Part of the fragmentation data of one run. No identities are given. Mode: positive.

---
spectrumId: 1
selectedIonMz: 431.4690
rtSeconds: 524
mz: [429.488,428.266,415.425,412.432,374.444,374.311,373.376,371.421,371.348,365.381,345.401,307.200,305.253,275.259,263.213,262.226,249.215,157.058,149.184,136.117,135.032,131.131]
ab: [79,68,58,80,59,65,65,68,58,58,100,59,70,66,68,86,66,70,61,68,77,58]

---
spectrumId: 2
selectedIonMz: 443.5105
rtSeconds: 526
mz: [443.512,441.514,386.411,383.299,382.123,375.309,339.254,292.232,290.255,227.179,215.182,195.111,191.134,179.052,169.159,165.152,163.178,163.128,153.105,147.173,139.125,125.067]
ab: [70,100,19,17,22,20,18,22,20,17,18,21,19,17,20,21,19,19,26,21,18,26]

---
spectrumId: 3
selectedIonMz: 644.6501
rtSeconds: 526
mz: [644.649,642.768,642.726,642.646,642.176,618.660,586.649,585.612,584.605,580.572,561.578,532.485,401.459,363.378,349.398,321.303,320.263,311.805,274.779,165.142,159.035,151.131]
ab: [100,24,14,21,13,14,14,19,17,13,13,26,14,13,21,14,22,16,15,13,18,12]

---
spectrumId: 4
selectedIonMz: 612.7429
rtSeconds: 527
mz: [612.748,554.612,403.459,327.284,297.314,287.282,275.281,274.245,269.277,263.247,251.217,251.181,250.231,249.189,237.184,235.229,225.216,223.227,223.182,195.243,177.200,157.838]
ab: [100,39,38,34,48,40,28,27,26,26,41,64,32,26,27,31,29,49,38,70,28,31]

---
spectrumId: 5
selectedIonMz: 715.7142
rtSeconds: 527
mz: [715.705,713.741,656.679,655.673,650.658,621.478,526.575,481.575,459.542,413.371,371.290,354.329,334.288,294.280,293.276,292.270,244.026,186.188,175.192,166.146,155.126,117.132]
ab: [100,56,86,47,49,35,35,35,36,41,64,36,35,40,60,61,36,36,48,34,49,35]

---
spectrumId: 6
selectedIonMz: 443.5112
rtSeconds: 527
mz: [443.517,441.514,389.453,383.396,376.398,341.329,329.251,291.338,285.254,281.258,277.236,260.251,255.246,225.179,169.190,161.148,157.043,145.152,137.103,121.073,120.102,113.100]
ab: [30,100,13,10,11,11,12,10,12,11,11,11,12,10,11,11,11,10,11,11,15,11]

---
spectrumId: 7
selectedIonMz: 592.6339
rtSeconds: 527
mz: [590.680,590.624,589.637,535.547,480.460,462.453,427.377,322.279,305.277,290.241,286.247,283.224,261.205,247.261,238.206,215.217,210.264,204.246,197.202,190.194,179.169,91.973]
ab: [48,42,83,44,47,100,58,67,45,43,45,43,41,48,43,51,40,40,49,42,49,42]

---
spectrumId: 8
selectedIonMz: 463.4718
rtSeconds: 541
mz: [463.473,461.522,461.458,461.427,461.394,443.514,423.374,379.389,353.323,351.307,335.303,305.667,295.141,206.234,191.178,181.144,167.095,157.101,136.173,122.115,111.044,95.134]
ab: [100,22,13,9,10,16,10,14,21,24,12,10,9,10,10,10,10,9,11,10,10,9]

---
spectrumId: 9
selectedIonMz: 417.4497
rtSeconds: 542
mz: [415.490,415.105,398.326,397.750,386.418,385.408,357.389,357.334,305.274,303.302,293.253,281.271,261.234,254.242,195.170,177.161,163.082,159.065,145.138,137.148,123.087,110.141]
ab: [34,37,43,39,38,100,38,39,52,36,39,47,38,34,48,40,43,37,39,40,50,38]

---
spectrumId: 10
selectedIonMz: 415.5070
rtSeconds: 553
mz: [415.503,413.411,301.249,298.368,290.285,287.214,247.261,240.275,215.220,179.169,177.060,173.194,172.178,171.140,161.191,151.160,149.150,142.144,137.180,135.125,133.147,123.122]
ab: [44,43,100,48,55,43,44,47,43,48,43,43,44,53,64,45,51,43,42,45,58,42]

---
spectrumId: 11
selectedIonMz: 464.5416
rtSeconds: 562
mz: [462.450,452.199,394.443,247.215,223.197,222.191,220.227,214.196,204.175,195.191,194.187,177.158,176.169,167.208,167.168,149.174,149.150,148.164,123.089,121.144,111.081,107.127]
ab: [16,19,20,23,30,82,16,16,31,22,56,15,100,21,18,17,38,48,17,38,19,18]

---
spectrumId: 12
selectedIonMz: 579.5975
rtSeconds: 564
mz: [579.597,577.579,577.515,492.725,467.432,466.434,465.422,458.463,409.362,297.283,293.281,244.036,227.033,222.208,211.212,196.200,189.232,174.997,170.189,124.096,108.122,90.121]
ab: [100,24,6,6,8,5,8,5,4,4,4,4,5,4,6,5,4,4,5,5,5,5]

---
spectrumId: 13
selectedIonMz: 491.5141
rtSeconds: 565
mz: [491.514,489.560,489.538,489.487,488.539,477.658,448.540,431.507,431.328,427.479,403.387,387.460,380.352,379.352,376.377,359.398,335.307,227.107,205.221,191.142,167.123,121.147]
ab: [100,32,16,44,17,22,17,21,16,15,17,26,27,26,15,16,18,15,21,17,29,17]

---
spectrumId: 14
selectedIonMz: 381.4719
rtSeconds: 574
mz: [381.470,356.870,343.288,317.333,293.281,241.226,236.204,218.182,201.228,194.151,193.148,175.219,170.181,163.133,158.208,153.191,127.155,123.129,122.152,119.125,115.114,105.109]
ab: [100,28,32,49,40,38,32,38,34,39,32,25,29,30,28,36,32,30,29,33,31,33]

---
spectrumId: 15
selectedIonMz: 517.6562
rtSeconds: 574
mz: [517.659,515.726,515.557,514.733,514.706,459.555,447.431,408.429,375.456,320.372,296.255,278.294,252.256,250.234,236.213,235.257,232.215,192.203,191.176,159.023,149.149,137.101]
ab: [100,8,9,14,9,7,10,20,9,7,13,7,7,56,8,7,19,9,8,10,10,7]

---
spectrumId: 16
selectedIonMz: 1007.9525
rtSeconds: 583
mz: [941.961,940.964,939.961,939.740,747.622,691.721,606.635,605.645,600.647,522.791,483.744,468.715,467.729,466.713,465.385,435.322,421.446,399.423,371.367,353.033,279.034,227.035]
ab: [30,34,70,30,34,34,31,53,26,25,25,41,50,100,25,24,24,25,25,36,23,29]

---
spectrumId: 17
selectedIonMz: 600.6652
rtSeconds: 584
mz: [545.574,493.456,489.488,433.413,377.318,321.242,299.255,282.247,281.238,243.175,227.160,226.158,225.155,208.144,207.138,197.150,179.132,161.117]
ab: [22,16,4,4,4,4,9,4,11,3,3,9,100,4,15,5,5,6]

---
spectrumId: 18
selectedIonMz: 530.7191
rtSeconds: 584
mz: [530.716,528.617,528.591,527.595,527.513,471.482,469.569,461.489,416.429,389.376,389.337,376.121,321.358,319.334,217.241,194.157,189.140,179.160,169.148,161.190,139.086,115.113]
ab: [100,37,50,34,29,53,29,27,32,28,27,31,29,46,29,28,30,32,27,28,29,26]

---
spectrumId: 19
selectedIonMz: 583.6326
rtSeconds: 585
mz: [581.641,350.350,281.236,264.214,243.174,243.011,227.162,227.031,226.156,225.154,208.144,207.166,207.135,190.192,190.120,189.120,179.131,174.998,166.191,161.115,151.130,133.109]
ab: [11,3,12,10,5,6,5,8,12,100,6,4,53,5,5,5,16,5,4,7,5,5]

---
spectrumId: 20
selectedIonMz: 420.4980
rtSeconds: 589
mz: [418.510,417.425,360.444,349.320,331.311,295.299,285.258,275.265,255.244,237.203,235.210,216.188,215.173,196.130,181.149,157.168,150.079,149.116,149.077,147.052,122.102,65.916]
ab: [31,29,33,28,29,52,28,31,32,30,32,30,28,34,40,34,30,36,29,30,100,32]

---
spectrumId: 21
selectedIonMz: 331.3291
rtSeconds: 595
mz: [329.307,328.163,283.250,281.157,262.305,261.189,249.209,221.183,197.189,193.083,183.162,177.141,166.158,164.160,149.177,137.143,103.089]
ab: [67,76,89,65,9,62,47,82,100,75,55,71,67,93,75,64,65]

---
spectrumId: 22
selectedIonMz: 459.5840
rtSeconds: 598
mz: [457.489,457.452,445.507,441.489,411.377,401.428,389.444,389.385,375.383,363.339,343.343,319.331,299.283,262.216,261.163,233.191,193.149,163.184,139.118,133.030,128.107,109.138]
ab: [72,55,54,56,59,55,54,98,52,52,61,56,52,64,59,56,60,54,52,63,66,100]

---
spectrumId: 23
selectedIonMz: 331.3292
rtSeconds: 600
mz: [331.333,329.319,316.259,305.204,301.840,275.221,268.259,211.157,211.073,184.175,162.145,134.921,123.164,107.125]
ab: [100,18,17,13,12,14,14,6,13,17,17,2,19,19]

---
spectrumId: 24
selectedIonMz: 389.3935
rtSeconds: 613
mz: [387.421,387.372,358.355,334.387,333.935,333.274,331.336,319.327,319.302,294.323,261.237,261.201,258.275,253.224,253.097,252.961,231.219,223.170,152.999,149.085,125.141,124.163]
ab: [35,100,51,42,35,38,38,38,44,36,38,40,36,41,43,35,38,37,51,35,60,36]

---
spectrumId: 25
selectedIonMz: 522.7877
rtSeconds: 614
mz: [522.782,520.894,520.760,520.609,520.501,519.762,507.732,481.683,480.674,464.680,438.930,349.281,347.409,307.253,277.280,235.175,212.952,195.168,191.212,163.162,151.200,123.093]
ab: [100,2,18,3,2,3,2,3,3,4,2,2,2,2,2,3,2,2,2,2,3,3]

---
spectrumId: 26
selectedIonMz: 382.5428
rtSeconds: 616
mz: [380.337,317.336,313.278,304.303,295.291,294.252,285.321,235.217,195.167,187.178,175.169,162.800,161.150,158.207,154.151,148.127,135.160,130.165,125.061,119.123,109.139,95.121]
ab: [16,13,12,15,13,13,14,18,16,15,14,14,15,100,15,14,14,44,15,12,14,12]

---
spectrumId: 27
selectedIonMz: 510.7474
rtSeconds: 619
mz: [508.722,508.502,507.735,507.501,503.162,492.723,492.652,490.714,484.479,471.100,454.368,443.487,432.999,280.808,263.260,223.214,219.208,201.193,195.091,157.018,153.102,106.991]
ab: [100,13,20,31,12,33,12,18,18,13,13,12,12,13,15,13,12,19,13,12,13,13]

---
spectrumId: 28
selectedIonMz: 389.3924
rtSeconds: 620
mz: [387.352,387.342,333.396,333.316,331.295,329.277,318.246,295.293,289.249,277.224,251.212,251.171,249.131,238.235,193.144,184.948,183.122,177.170,176.168,132.984,121.142,115.114]
ab: [89,56,45,44,100,50,62,60,48,49,44,54,52,44,51,46,49,49,45,48,44,55]

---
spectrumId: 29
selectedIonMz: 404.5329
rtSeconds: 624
mz: [387.372,367.348,363.304,348.331,345.369,339.293,317.321,305.272,303.234,289.244,287.243,287.176,279.237,269.208,267.066,207.201,205.184,203.229,149.144,127.156,117.032,110.143]
ab: [57,58,49,56,61,71,57,48,55,58,52,57,66,61,61,100,58,57,49,53,57,49]

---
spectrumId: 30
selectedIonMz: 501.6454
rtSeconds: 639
mz: [499.546,499.466,498.763,445.429,445.343,433.336,429.932,399.392,364.313,307.372,307.264,277.277,263.254,235.212,227.030,223.124,203.262,203.208,195.174,195.132,159.019,143.117]
ab: [53,27,22,27,22,28,24,22,21,22,24,27,24,36,68,22,32,22,22,26,100,23]

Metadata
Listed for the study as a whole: Acropora, Porites
Acquired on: maXis
Study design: Coral holobionts on remote reef islands were sampled along transects across the interface with competing algae or other corals. Samples A to E run from coral, through the interaction zone, into the competitor. The study tests how self versus non-self interactions change the coral metabolome.
This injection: method: maXis qTOF positive mode; extract: 70% methanol; material: coral or algae tissue disc; setting: Vostok island; transect sample: A
Title: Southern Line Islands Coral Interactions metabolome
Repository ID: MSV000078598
